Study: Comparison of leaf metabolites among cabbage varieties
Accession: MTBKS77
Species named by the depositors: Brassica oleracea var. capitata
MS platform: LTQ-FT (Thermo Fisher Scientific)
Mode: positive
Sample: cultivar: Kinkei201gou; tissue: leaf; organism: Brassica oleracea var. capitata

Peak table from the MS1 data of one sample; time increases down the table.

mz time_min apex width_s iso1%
716.523 50.07 1.0e4 30 -
309.997 50.10 2.8e4 7 -
377.035 50.10 1.4e4 14 -
1495.783 50.10 1.3e4 14 -
1114.845 50.10 1.1e4 75 104
376.021 50.13 2.2e4 25 -
541.281 50.13 2.0e4 29 -
1118.651 50.13 1.9e4 118 -
612.208 50.13 8.9e3 18 -
1123.716 50.16 4.1e4 13 -
1219.780 50.16 2.3e4 108 -
266.232 50.16 1.4e4 11 -
693.450 50.16 1.2e4 21 -
850.252 50.16 1.1e4 9 -
512.416 50.19 1.8e4 9 -
610.272 50.19 1.5e4 11 -
811.375 50.19 1.2e4 16 -
1102.617 50.19 9.6e3 20 -
810.437 50.19 9.3e3 39 -
780.515 50.22 4.5e4 74 41
780.538 50.22 3.4e4 32 -
308.000 50.22 3.1e4 18 -
309.997 50.22 2.8e4 7 -
629.193 50.22 1.9e4 39 -
574.490 50.22 9.7e3 16 -
1341.840 50.28 1.6e4 23 -
1104.708 50.28 1.3e4 70 -
1220.786 50.31 8.1e3 20 -
308.000 50.34 3.8e4 14 -
733.531 50.34 2.6e4 29 28
781.541 50.34 1.7e4 46 -
570.509 50.34 1.4e4 14 -
309.997 50.37 2.8e4 11 -
1441.036 50.37 1.9e4 32 69
1439.021 50.37 1.6e4 23 83
754.545 50.37 1.5e4 18 -
378.018 50.37 1.4e4 14 -
780.483 50.37 1.0e4 16 -
710.451 50.37 8.0e3 16 -
781.592 50.37 7.8e3 13 -
468.389 50.40 2.1e4 13 -
1176.697 50.40 1.8e4 29 -
1121.641 50.40 1.8e4 114 -
1340.839 50.40 1.7e4 32 -
1125.614 50.40 1.6e4 61 -
1320.773 50.40 1.3e4 38 -
641.270 50.40 1.2e4 20 -
1100.714 50.43 3.8e4 176 -
1464.121 50.43 2.6e4 22 71
1118.764 50.43 1.4e4 20 -
704.210 50.43 1.1e4 25 -
1491.041 50.43 1.0e4 18 -
1121.733 50.46 1.5e4 47 -
266.233 50.46 1.4e4 53 -
309.997 50.49 2.5e4 7 -
376.021 50.49 1.9e4 7 -
780.574 50.49 1.8e4 74 -
1084.692 50.52 3.4e4 180 -
1092.842 50.52 2.8e4 76 -
1114.728 50.52 1.1e4 11 -
1137.836 50.52 1.1e4 23 -
818.413 50.55 1.5e4 30 -
1139.575 50.55 1.3e4 81 79
1132.668 50.55 8.2e3 14 -
1102.637 50.58 1.0e4 13 -
308.000 50.61 3.3e4 11 -
424.363 50.61 1.9e4 9 -
1489.027 50.61 1.6e4 42 106
311.995 50.61 1.3e4 13 -
352.259 50.61 8.4e3 18 -
1120.656 50.61 8.1e3 47 -
780.589 50.64 1.1e4 60 -
589.483 50.67 2.5e4 29 -
930.617 50.67 1.7e4 28 -
493.117 50.70 2.8e4 39 -
608.268 50.70 1.6e4 28 -
1101.633 50.70 1.5e4 56 -
1294.762 50.70 1.5e4 41 -
751.536 50.70 1.3e4 15 -
1134.745 50.70 8.7e3 14 -
380.337 50.73 1.7e4 12 -
1140.573 50.73 1.0e4 37 -
1147.758 50.73 7.7e3 27 -
768.563 50.76 6.0e4 30 37
1118.792 50.76 1.0e4 48 -
1127.692 50.76 9.2e3 22 -
1136.832 50.79 1.5e4 85 -
595.472 50.79 1.3e4 22 -
223.523 50.79 9.9e3 15 -
1022.770 50.81 2.3e4 44 45
811.376 50.81 9.1e3 20 -
1086.511 50.81 8.9e3 12 -
885.553 50.81 8.6e3 23 -
726.480 50.84 2.6e4 19 44
729.526 50.84 1.5e4 27 -
726.325 50.84 1.2e4 62 -
738.508 50.84 1.1e4 20 -
707.481 50.84 8.0e3 49 -
685.450 50.84 7.8e3 22 -
811.920 50.87 2.0e4 126 -
